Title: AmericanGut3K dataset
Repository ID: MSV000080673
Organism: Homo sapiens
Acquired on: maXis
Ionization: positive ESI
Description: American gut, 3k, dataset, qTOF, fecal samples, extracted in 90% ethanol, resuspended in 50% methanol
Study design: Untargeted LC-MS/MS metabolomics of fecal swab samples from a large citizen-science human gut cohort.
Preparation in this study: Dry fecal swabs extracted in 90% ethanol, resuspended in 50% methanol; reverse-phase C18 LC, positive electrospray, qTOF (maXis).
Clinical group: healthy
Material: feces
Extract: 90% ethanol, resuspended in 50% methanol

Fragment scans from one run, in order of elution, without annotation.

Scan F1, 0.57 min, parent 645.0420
  246.9621,479
  250.9343,667
  388.9463,375
  407.0002,562
  454.8845,354
  472.9804,500
  502.8152,562
  531.7541,479
  539.9367,771
  552.8656,1000
  557.9561,500
  568.9968,417
  584.0150,354
  589.0123,333
  604.0889,396
  621.7726,354
  631.0538,333
  632.0652,500

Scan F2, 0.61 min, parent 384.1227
  107.0505,75
  114.0374,48
  122.0610,61
  136.0776,34
  143.0660,64
  145.0786,34
  148.0751,52
  160.0445,245
  161.0774,38
  163.0905,55
  164.0771,59
  174.0564,65
  175.0568,33
  176.0600,37
  180.0677,40
  183.0599,123
  189.0697,643
  191.0847,62
  225.0881,38
  232.0780,50
  278.0811,35
  291.8973,37
  295.1091,107
  305.1049,64
  321.0866,120
  323.1075,1000
  324.1088,239
  325.0702,34
  325.1039,87
  331.2223,35
  340.1337,45
  349.0844,75
  367.0984,360
  368.0929,39
  369.0988,50
  384.1240,81

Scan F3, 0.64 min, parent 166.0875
  84.9592,241
  103.0527,111
  107.0501,62
  120.0283,55
  120.0821,1000
  121.0839,115
  125.0868,57
  125.9852,130
  143.9966,247
  144.9658,38
  147.0821,43
  149.0641,91
  166.0880,194

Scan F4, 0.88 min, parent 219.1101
  76.9716,134
  116.0330,159
  120.0820,191
  139.1851,185
  140.0858,197
  176.9366,166
  184.9329,127
  186.9737,204
  191.0645,146
  193.9524,312
  202.1079,115
  210.1402,191
  215.0183,146
  217.1086,656
  219.1128,1000

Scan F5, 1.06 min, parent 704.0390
  107.9710,91
  209.1904,66
  269.9402,61
  321.2530,46
  357.0641,61
  466.1921,94
  471.0603,40
  471.1895,48
  504.7643,56
  505.2091,43
  530.2916,58
  582.0182,43
  584.9811,81
  602.0242,81
  632.9498,58
  643.0914,53
  643.9107,48
  644.0106,1000
  645.0209,309
  648.2153,48
  648.9508,46
  659.3866,71
  665.9678,56
  666.0962,46
  679.6535,84
  683.6387,58
  685.9666,46

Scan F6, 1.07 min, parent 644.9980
  209.0877,815
  244.9168,889
  329.0599,815
  347.0897,889
  374.9767,852
  498.1719,1000
  536.6307,630
  578.3513,1000
  590.9365,926
  593.0895,704
  602.4756,963

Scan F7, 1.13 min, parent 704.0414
  266.9227,61
  325.2125,142
  394.9272,59
  417.8885,70
  426.7620,56
  445.9430,56
  463.8948,67
  484.8376,64
  513.4068,78
  550.8988,81
  582.0200,53
  598.7654,70
  599.1785,81
  601.4222,61
  602.0297,129
  612.8440,50
  622.0056,59
  644.0065,1000
  645.0170,129
  686.9900,56

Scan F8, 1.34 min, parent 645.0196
  187.0078,445
  273.9264,574
  287.9457,426
  309.0403,1000
  353.1717,537
  362.9030,519
  480.7984,556
  500.2322,426
  527.8065,426
  540.9539,296
  551.0295,296
  553.7557,482
  566.6360,611
  604.0390,352
  606.9972,556
  607.7600,370

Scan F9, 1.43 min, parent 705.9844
  187.9824,89
  188.0046,106
  215.0760,89
  250.9403,109
  351.9623,61
  435.9747,55
  511.9448,55
  518.0120,102
  535.9097,96
  540.7662,72
  575.8555,106
  582.0235,72
  602.0221,222
  624.7828,55
  643.8152,109
  643.9280,130
  644.0099,1000
  645.0201,239
  646.0128,75
  663.4221,99
  690.2993,61
  703.9617,55
  705.9854,491

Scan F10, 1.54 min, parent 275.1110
  85.0986,103
  115.0228,97
  142.9531,121
  149.1300,103
  158.9295,54
  160.9526,82
  192.0658,57
  193.1212,103
  209.9614,88
  211.1698,100
  216.9583,73
  228.9630,130
  229.9907,76
  235.9436,88
  236.9360,79
  259.1156,166
  261.1433,51
  271.8741,79
  275.1130,1000

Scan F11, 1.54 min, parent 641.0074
  125.9963,718
  149.9491,949
  310.9998,564
  328.8777,641
  332.3404,692
  339.2159,539
  396.9334,487
  397.4344,641
  423.0120,461
  453.0125,410
  492.8157,744
  533.8244,718
  538.5181,487
  540.0381,487
  574.3694,513
  597.1096,564
  600.1271,410
  602.0271,1000
  641.0156,692

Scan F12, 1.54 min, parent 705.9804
  214.9120,151
  270.9167,74
  302.0501,68
  320.8254,51
  448.9172,61
  455.2349,84
  475.9932,58
  506.9678,74
  511.9427,74
  551.6672,58
  551.9117,80
  581.9214,77
  602.0016,187
  630.2794,68
  632.8609,55
  634.3497,113
  634.8969,103
  643.8885,77
  644.0088,1000
  644.9942,161
  659.9386,71
  685.9865,58
  705.9774,225

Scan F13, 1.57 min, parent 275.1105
  176.9643,55
  186.9304,65
  259.1253,84
  275.1102,1000

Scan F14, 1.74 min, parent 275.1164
  144.0855,259
  166.9602,233
  210.9553,414
  217.0820,216
  217.1719,328
  231.0868,1000
  234.0627,172
  234.9503,276
  251.0346,164
  252.9215,198
  254.9082,155
  254.9462,259
  259.0840,216
  259.1219,724

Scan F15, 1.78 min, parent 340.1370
  80.9480,100
  108.0533,93
  122.0973,72
  136.0766,131
  143.0664,86
  151.8485,131
  160.0458,168
  165.0577,100
  172.0417,76
  172.9542,62
  173.0290,76
  174.0536,55
  189.0690,660
  191.0879,120
  211.0487,62
  213.0568,79
  231.8372,86
  245.0753,103
  277.0964,69
  278.8999,89
  283.0457,103
  284.0654,82
  291.9891,76
  305.0886,69
  308.3737,82
  310.0963,72
  313.2014,86
  315.2039,76
  320.0269,103
  323.1030,1000
  324.1080,357
  325.0902,182
  331.2162,69
  338.3366,55
  340.1380,79

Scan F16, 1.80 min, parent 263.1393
  261.1320,1000
  263.1369,207

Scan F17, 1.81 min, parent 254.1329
  87.0472,244
  89.0606,563
  103.0406,322
  103.0825,44
  104.0432,46
  119.0710,36
  121.0835,92
  131.0698,142
  133.0865,377
  134.1053,39
  147.0627,57
  151.0938,79
  175.0941,38
  177.1204,78
  191.0876,33
  195.1216,126
  207.1247,208
  208.1228,31
  221.0662,41
  231.9160,47
  235.1191,33
  235.9624,43
  235.9995,31
  237.9854,41
  239.1489,1000
  240.1590,33

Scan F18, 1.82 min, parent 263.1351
  95.0465,35
  167.0887,33
  169.0301,48
  255.0379,37
  261.0690,34
  261.1317,1000
  263.1382,341

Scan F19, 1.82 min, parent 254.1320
  87.0493,43
  89.0611,428
  103.0401,202
  103.0793,34
  121.0869,81
  131.0688,68
  133.0872,452
  147.0681,41
  151.0970,66
  177.1153,65
  195.1203,114
  207.1226,83
  235.1074,34
  239.1487,1000

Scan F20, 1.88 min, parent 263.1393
  87.0488,44
  115.0363,31
  162.9547,33
  218.9011,30
  239.0660,31
  248.9263,52
  261.0988,39
  261.1307,1000

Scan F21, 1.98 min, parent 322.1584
  207.0758,34
  303.1438,1000
  304.1437,131
  305.2337,30
  322.1548,258

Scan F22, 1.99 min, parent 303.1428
  117.0691,52
  129.0686,38
  150.0107,50
  194.0319,41
  197.0557,54
  205.9952,58
  220.9459,43
  226.0776,45
  237.0078,31
  244.8236,63
  256.0806,38
  272.8998,41
  273.0070,81
  282.0023,63
  283.0261,41
  285.1613,38
  297.0399,50
  301.0869,94
  301.1271,32
  301.1933,38
  303.1436,1000

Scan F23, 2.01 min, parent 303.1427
  112.0780,70
  149.0999,43
  155.0618,61
  173.0586,99
  176.8940,61
  208.9662,107
  226.0727,45
  227.0820,56
  247.1184,75
  283.0588,61
  285.1801,48
  303.1402,1000

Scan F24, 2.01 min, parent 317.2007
  87.0456,1000
  88.0490,180
  89.0590,108
  92.0632,68
  95.0488,49
  131.0701,178
  131.1075,34
  157.0856,95
  158.0914,38
  164.0049,55
  174.0168,36
  175.0961,728
  176.1019,62
  186.0006,45
  200.0128,68
  201.0903,30
  205.0818,51
  206.9258,30
  219.1279,87
  220.1320,83
  224.8215,36
  227.9945,60
  241.8642,53
  245.1438,30
  253.0002,30
  261.1181,57
  263.1489,771
  264.1476,45
  265.1467,36
  265.7458,38
  282.1617,51
  297.0261,55
  298.1832,42
  303.1430,55
  304.0036,49
  312.9371,40

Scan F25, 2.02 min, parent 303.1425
  78.9947,82
  113.0589,56
  142.0857,82
  152.9095,64
  179.0367,69
  182.9992,131
  197.0760,59
  202.1234,85
  219.0022,67
  221.0374,56
  235.9681,77
  245.0462,62
  264.9447,64
  273.1012,156
  296.9021,56
  297.0369,59
  301.0736,44
  303.1412,1000

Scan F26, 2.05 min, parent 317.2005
  87.0453,1000
  88.0446,108
  89.0610,112
  112.0744,56
  131.0729,201
  143.0779,63
  151.1477,48
  157.0854,119
  175.0959,751
  176.0804,43
  176.0995,188
  179.0335,41
  184.9318,58
  184.9682,65
  201.1108,67
  203.0906,63
  227.1223,52
  245.1186,48
  258.0230,56
  259.0756,35
  263.1492,505
  264.1625,84
  281.1595,138
  284.9009,164
  293.0478,50
  299.1289,37
  300.1735,54
  300.2759,48
  308.9217,43
  310.6615,45

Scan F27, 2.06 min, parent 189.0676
  84.9630,93
  149.9806,77
  159.9671,41
  163.9507,77
  164.9412,67
  165.9462,54
  167.9870,77
  171.0577,172
  189.0663,1000

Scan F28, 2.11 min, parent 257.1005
  113.9669,44
  133.1023,40
  146.0426,42
  153.9955,47
  175.0236,40
  185.0324,37
  194.1048,31
  206.0253,52
  219.0528,45
  222.9437,47
  240.1522,31
  257.1003,1000

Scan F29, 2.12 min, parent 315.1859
  87.0401,67
  89.0568,80
  101.0534,42
  103.0394,1000
  103.0787,53
  104.0431,37
  131.0705,40
  133.0848,276
  134.0944,53
  147.0635,157
  148.0746,37
  151.1015,98
  157.0894,43
  159.0672,51
  163.1009,93
  173.0838,58
  175.0985,82
  191.0935,192
  192.0988,122
  202.1151,46
  205.1049,38
  209.1059,75
  216.1242,88
  237.1215,40
  239.1416,96
  250.9804,38
  251.1482,46
  254.1790,40
  261.1306,46
  263.1483,95
  279.1460,689
  280.1459,58
  281.1535,38
  297.1571,474
  298.1550,62
  300.1660,53

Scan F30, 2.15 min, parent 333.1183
  147.9467,43
  166.1273,52
  189.0417,52
  195.1437,52
  196.1842,70
  206.9968,41
  227.1995,149
  235.0849,47
  249.0437,29
  249.0778,31
  275.1108,63
  277.0949,103
  288.9257,52
  289.0796,31
  290.0715,43
  299.0585,70
  301.1047,47
  310.8027,32
  331.1351,38
  331.1564,32
  331.3053,29
  333.1190,1000
